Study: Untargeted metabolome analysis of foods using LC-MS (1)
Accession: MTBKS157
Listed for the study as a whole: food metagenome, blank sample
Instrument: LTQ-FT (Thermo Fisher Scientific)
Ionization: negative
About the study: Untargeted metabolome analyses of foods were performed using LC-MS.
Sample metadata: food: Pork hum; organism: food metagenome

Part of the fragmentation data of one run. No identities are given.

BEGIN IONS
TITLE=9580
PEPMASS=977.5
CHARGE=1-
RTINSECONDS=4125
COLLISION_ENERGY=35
438.9 10
651.4 18
696.4 13
795.5 6
797.6 6
813.6 5
818.8 6
897.4 8
939.6 100
941.5 44
END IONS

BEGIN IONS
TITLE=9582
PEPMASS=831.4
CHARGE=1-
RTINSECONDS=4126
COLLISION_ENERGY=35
390.5 28
456.2 27
457.5 43
536.2 34
537.6 58
635.5 60
645.4 39
752.0 49
763.6 22
772.6 23
780.7 100
787.5 45
812.0 27
813.2 51
END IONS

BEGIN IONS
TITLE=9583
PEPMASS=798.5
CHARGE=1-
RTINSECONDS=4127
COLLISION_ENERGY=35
280.2 8
437.5 16
439.4 9
457.4 10
458.7 23
459.4 14
526.6 9
527.6 14
554.6 7
615.5 11
616.5 31
617.5 100
618.6 24
754.4 7
END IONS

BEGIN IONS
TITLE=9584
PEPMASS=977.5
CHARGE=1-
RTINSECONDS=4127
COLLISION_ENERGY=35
831.5 6
918.5 5
939.6 100
941.5 30
947.7 5
END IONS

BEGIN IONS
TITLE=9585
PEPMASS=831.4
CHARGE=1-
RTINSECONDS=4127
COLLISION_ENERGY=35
237.9 19
277.6 37
376.7 49
456.3 15
461.4 17
708.8 25
752.5 100
800.6 39
END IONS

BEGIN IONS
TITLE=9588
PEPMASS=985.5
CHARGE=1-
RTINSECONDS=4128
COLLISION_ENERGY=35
405.2 20
465.7 35
469.4 28
659.6 24
734.7 40
749.8 30
781.1 35
795.5 69
805.3 22
847.1 36
880.4 100
905.6 36
943.7 38
967.5 88
END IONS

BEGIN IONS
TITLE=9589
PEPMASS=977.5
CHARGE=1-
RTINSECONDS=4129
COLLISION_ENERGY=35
651.3 4
831.7 7
939.6 100
941.6 64
END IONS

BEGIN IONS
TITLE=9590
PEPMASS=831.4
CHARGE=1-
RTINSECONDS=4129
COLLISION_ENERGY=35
279.0 16
320.9 23
375.5 39
448.2 10
528.4 66
562.4 54
686.6 85
709.5 19
752.5 19
772.4 100
795.5 23
796.6 75
813.4 75
END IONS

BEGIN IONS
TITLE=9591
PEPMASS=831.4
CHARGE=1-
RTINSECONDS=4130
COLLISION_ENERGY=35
281.4 28
340.2 5
425.8 7
633.3 8
652.3 28
653.5 100
671.5 21
675.7 12
677.3 19
713.4 34
753.4 13
765.5 6
772.3 15
END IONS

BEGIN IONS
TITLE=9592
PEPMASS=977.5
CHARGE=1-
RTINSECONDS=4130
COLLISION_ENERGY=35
711.9 5
769.7 5
772.5 5
814.6 4
832.2 4
874.8 4
898.4 6
919.5 13
927.4 14
934.4 4
940.5 100
942.5 29
END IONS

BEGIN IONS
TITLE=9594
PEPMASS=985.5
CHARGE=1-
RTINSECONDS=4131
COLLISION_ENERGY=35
758.8 11
795.7 67
822.5 24
880.1 87
880.8 17
882.0 13
904.3 14
905.5 36
913.2 18
942.8 25
943.9 65
953.6 42
967.0 31
967.6 100
END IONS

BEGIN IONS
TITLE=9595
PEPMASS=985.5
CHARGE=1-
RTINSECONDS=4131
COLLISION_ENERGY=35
470.4 62
659.4 26
660.5 76
795.4 89
823.8 28
881.4 36
883.1 39
896.4 43
912.7 100
925.6 32
930.4 67
939.9 39
967.3 30
968.9 31
END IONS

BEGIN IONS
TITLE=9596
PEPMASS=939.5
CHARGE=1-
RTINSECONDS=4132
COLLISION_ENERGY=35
407.6 10
435.5 21
455.5 33
465.5 12
507.4 8
523.6 21
595.4 33
613.5 37
731.5 30
749.6 11
793.5 12
877.4 67
878.2 8
921.5 100
END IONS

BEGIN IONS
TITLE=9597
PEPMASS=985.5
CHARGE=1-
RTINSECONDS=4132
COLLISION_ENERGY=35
499.7 16
569.9 21
625.7 21
631.3 17
659.2 13
779.3 18
796.4 64
882.9 27
899.7 52
907.4 100
911.8 47
913.5 24
924.4 16
969.5 42
END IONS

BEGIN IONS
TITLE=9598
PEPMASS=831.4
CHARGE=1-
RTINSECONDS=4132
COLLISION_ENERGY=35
562.8 38
625.7 100
666.4 57
774.8 41
788.1 62
END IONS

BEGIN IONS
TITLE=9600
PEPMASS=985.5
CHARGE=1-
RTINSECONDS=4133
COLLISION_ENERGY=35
421.6 31
466.3 39
551.4 58
659.3 74
721.8 29
777.8 39
835.4 24
839.5 52
881.6 100
911.8 51
923.8 26
949.4 20
966.7 41
967.6 43
END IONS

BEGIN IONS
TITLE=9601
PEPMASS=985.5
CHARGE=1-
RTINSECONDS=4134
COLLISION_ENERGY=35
469.3 27
481.7 16
642.4 20
660.3 17
689.6 65
722.6 32
880.5 100
881.4 60
882.9 16
906.7 25
943.8 19
950.0 18
967.0 43
968.5 78
END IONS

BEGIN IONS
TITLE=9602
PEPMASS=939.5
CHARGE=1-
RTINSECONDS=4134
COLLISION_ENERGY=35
407.5 11
435.4 16
455.5 31
465.2 7
507.5 11
523.6 48
595.4 16
613.5 50
731.4 49
749.5 15
775.5 8
793.6 28
877.6 63
921.5 100
END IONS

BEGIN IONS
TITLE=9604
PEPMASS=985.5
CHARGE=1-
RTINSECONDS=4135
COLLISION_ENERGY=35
485.7 49
660.7 18
661.5 21
674.8 10
706.6 17
804.9 19
807.5 16
841.6 20
845.4 17
868.4 41
880.6 40
883.6 8
907.7 25
971.1 100
END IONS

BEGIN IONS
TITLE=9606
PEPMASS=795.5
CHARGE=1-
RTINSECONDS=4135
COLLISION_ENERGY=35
425.4 6
437.3 27
457.6 36
497.3 5
525.6 24
527.6 5
553.5 12
615.5 100
633.6 12
END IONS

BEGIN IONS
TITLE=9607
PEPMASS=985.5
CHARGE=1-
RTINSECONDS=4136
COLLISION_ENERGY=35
314.5 12
500.6 24
570.7 17
677.3 91
710.2 45
749.7 100
804.5 13
881.6 39
888.9 16
897.2 80
934.8 27
940.5 14
942.3 24
967.4 99
END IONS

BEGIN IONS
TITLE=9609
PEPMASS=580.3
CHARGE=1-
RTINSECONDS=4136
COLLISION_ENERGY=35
520.4 100
END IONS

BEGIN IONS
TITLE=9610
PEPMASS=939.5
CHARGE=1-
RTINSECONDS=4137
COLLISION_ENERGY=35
391.4 5
435.4 15
455.5 29
507.6 17
523.5 35
569.6 5
595.4 17
613.6 31
731.4 35
749.5 12
793.6 29
877.5 54
895.5 6
921.5 100
END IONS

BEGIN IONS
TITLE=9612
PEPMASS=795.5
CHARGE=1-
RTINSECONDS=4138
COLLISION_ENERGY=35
409.4 5
437.5 18
457.5 36
467.4 4
499.2 5
507.4 7
525.6 20
553.5 11
597.6 5
615.5 100
633.6 20
751.6 9
END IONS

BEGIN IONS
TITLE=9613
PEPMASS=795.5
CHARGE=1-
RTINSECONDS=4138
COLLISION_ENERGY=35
426.5 4
437.5 37
438.4 13
457.5 38
458.5 9
525.6 21
526.5 10
553.7 5
615.5 100
616.5 48
633.5 15
END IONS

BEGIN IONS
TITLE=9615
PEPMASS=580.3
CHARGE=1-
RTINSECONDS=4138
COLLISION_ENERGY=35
520.4 100
END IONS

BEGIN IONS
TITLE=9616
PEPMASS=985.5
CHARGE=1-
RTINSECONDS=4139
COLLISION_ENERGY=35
307.1 79
661.3 48
813.5 46
840.6 53
841.2 45
853.8 59
907.8 100
913.7 100
915.8 78
941.6 37
946.5 75
951.6 48
953.4 40
965.6 46
END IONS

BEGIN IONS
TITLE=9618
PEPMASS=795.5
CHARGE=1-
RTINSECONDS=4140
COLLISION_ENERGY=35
319.1 4
425.4 4
437.4 16
457.5 36
525.5 19
553.6 6
615.5 100
633.5 11
751.4 7
END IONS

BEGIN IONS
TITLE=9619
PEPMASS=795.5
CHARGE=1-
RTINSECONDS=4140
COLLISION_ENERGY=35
337.2 5
437.4 20
438.4 8
457.5 29
458.4 7
525.5 25
526.6 17
553.4 12
571.7 5
615.4 100
616.5 21
633.5 15
634.6 5
751.7 6
END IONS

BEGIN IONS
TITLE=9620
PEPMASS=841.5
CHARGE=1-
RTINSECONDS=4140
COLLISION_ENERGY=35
331.4 22
542.2 34
599.5 18
717.4 22
719.9 68
754.4 11
761.7 40
778.5 48
780.6 100
781.6 52
786.6 31
797.3 24
798.4 55
807.6 72
END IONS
